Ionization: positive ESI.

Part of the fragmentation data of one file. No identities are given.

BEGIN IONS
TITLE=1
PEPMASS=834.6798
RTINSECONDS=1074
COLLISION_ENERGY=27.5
86.096 24
124.999 8
146.982 10
184.073 100
END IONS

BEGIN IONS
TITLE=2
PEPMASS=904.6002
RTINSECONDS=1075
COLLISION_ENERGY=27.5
81.070 25
86.096 84
98.346 24
146.982 100
END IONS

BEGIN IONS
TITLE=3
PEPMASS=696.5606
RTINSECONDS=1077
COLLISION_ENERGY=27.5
102.127 100
696.558 21
END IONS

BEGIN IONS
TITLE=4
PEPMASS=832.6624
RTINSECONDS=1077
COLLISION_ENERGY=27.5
71.073 5
81.070 4
86.096 42
125.000 5
146.981 30
184.073 100
185.076 10
649.511 4
END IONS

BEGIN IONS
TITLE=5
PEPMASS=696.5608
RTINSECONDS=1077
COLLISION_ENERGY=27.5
102.128 100
103.131 33
696.554 33
END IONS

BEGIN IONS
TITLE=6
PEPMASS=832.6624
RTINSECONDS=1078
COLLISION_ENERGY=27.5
71.073 5
86.096 41
125.000 5
146.982 25
184.073 100
185.076 9
END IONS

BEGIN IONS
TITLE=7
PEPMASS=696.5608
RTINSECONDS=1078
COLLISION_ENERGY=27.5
98.344 39
102.127 100
696.563 48
END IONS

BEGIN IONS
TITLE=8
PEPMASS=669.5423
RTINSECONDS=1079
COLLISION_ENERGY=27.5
669.538 100
END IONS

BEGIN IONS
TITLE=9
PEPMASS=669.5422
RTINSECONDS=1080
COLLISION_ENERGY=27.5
669.534 100
END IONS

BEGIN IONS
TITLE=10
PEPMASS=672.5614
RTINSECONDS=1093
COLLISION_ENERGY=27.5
672.555 100
END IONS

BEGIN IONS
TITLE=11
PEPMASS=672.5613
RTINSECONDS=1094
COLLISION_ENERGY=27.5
98.344 38
672.558 100
END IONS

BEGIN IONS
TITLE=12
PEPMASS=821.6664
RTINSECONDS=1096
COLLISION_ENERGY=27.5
86.096 32
146.981 15
184.073 100
821.658 20
END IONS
